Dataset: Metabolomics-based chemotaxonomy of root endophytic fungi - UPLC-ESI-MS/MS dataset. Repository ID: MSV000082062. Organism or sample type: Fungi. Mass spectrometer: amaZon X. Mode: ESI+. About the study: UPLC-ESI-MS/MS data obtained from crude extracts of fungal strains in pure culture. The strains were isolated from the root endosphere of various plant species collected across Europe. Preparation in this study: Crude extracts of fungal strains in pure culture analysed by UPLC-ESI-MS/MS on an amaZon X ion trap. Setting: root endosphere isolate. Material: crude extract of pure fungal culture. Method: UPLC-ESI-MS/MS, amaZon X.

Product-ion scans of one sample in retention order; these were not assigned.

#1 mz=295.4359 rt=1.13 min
**strong** 110.1467, 149.1779, 165.0807, 183.1781, 195.0755, 211.0420, 239.1276, 243.2093, 252.9916, 253.1778, 266.3032, 268.8971, 272.7629, 275.0547, 276.0489, 276.2057, 279.1649, 279.9906, 282.1161, 285.1469
**weak** 131.0835, 162.1155, 175.0839, 212.0532, 217.1150, 269.7409, 273.1203, 293.2993

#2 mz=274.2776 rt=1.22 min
**strong** 242.0282, 242.9897
**weak** 144.0816, 256.0647

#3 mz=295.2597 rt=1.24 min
**strong** 104.9987, 211.0758, 214.9581, 239.1055, 248.0180, 248.9629, 253.1940, 259.1993, 264.1780, 267.0417, 268.9282, 271.8811, 272.9282, 275.8880, 277.2367, 277.9100, 278.8349, 283.0857
**weak** 140.9944, 145.0533, 223.1584, 232.0218, 241.2719, 254.2228, 268.2406, 276.8390, 279.9300, 284.8655

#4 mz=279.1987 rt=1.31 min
**strong** 123.0711, 127.0309, 146.1777, 146.9588, 152.0218, 165.1156, 175.1896, 179.9771, 181.0218, 195.1155, 201.1280, 204.0841, 214.8004, 218.9602, 219.1215, 220.0793, 223.0783, 223.9596, 233.2406, 234.8686, 242.0484, 243.2403, 245.2200, 256.1188, 260.1061, 261.1323, 261.8414, 264.0674

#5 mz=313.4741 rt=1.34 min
**strong** 109.1485, 125.1157, 157.9592, 165.1925, 218.9904, 224.2128, 238.9788, 239.9320, 253.9624, 255.0840, 256.1781, 257.1800, 267.1199, 270.8373, 277.0786, 286.9239, 289.8232, 291.2149, 295.1375, 296.0013, 297.0199, 310.9366
**weak** 230.8966, 267.9280, 276.2944, 293.8090

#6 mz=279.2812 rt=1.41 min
**strong** 133.0561, 142.1155, 148.9610, 159.1470, 165.0780, 166.9276, 176.0530, 180.1065, 184.1469, 187.0910, 196.9906, 200.9827, 202.9284, 204.9173, 207.1417, 219.0175, 220.0957, 229.9904, 234.8150, 243.1781, 252.0580, 258.8834, 259.8265, 260.1556, 261.1559, 262.1991, 263.1718, 265.9277

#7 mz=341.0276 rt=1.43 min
**strong** 137.1104, 154.0860, 196.8656, 197.1517, 208.0221, 234.9590, 249.0845, 262.9283, 265.2720, 268.7420, 269.1872, 280.0531, 280.8035, 282.0148, 283.2740, 295.0408, 296.9471, 301.7861, 304.2960, 309.9594, 314.0399, 317.9907, 319.8776, 321.2405, 322.2425, 323.7729, 327.8796, 328.3122

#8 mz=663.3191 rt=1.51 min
**strong** 551.2700, 607.2794, 608.2896
**weak** 495.2462, 540.5269, 548.9631, 552.2290, 552.4059, 553.1943, 559.8242, 597.8511, 617.8181, 630.6616, 633.4607, 643.5027, 648.2407, 654.6514, 659.0071

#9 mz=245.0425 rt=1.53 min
**strong** 120.1339, 132.0533, 133.0689, 186.1645, 200.0711, 203.8175, 217.0610, 222.8405, 226.0586
**weak** 135.1763, 145.0530, 172.0531, 184.8964, 208.0531, 209.9278, 236.1773

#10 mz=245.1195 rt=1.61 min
**strong** 119.0842, 120.1593, 121.0840, 161.1144, 175.2092, 186.1466, 201.8967, 217.1137, 223.0845, 226.0090
**weak** 123.0903, 145.1157, 155.0511, 171.1154, 172.9594, 173.9902, 183.1774, 187.1467, 188.9899, 198.9905, 203.7719, 218.0522, 221.8539, 226.8018, 227.1563

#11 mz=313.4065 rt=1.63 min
**strong** 115.1146, 136.0842, 152.9593, 166.0536, 177.8025, 181.0218, 184.9909, 218.9590, 227.2408, 228.1069, 234.0132, 243.1782, 252.8964, 253.1218, 254.9280, 256.9589, 267.2238, 269.0699, 275.0531, 280.0533, 285.0840, 294.0103, 295.3030, 295.9276, 296.2898, 296.9965, 297.2472, 297.8032

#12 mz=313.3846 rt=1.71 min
**strong** 136.1461, 150.9281, 154.8062, 213.1066, 214.8969, 221.2100, 228.8031, 233.1468, 253.9383, 270.7093, 277.0568, 280.9585, 281.1900, 283.9698, 285.9467, 288.0846, 290.3109, 295.2579, 295.9353, 296.2020, 297.2714
**weak** 147.1784, 177.1466, 219.2405, 223.1158, 252.8407, 277.8972, 302.9276
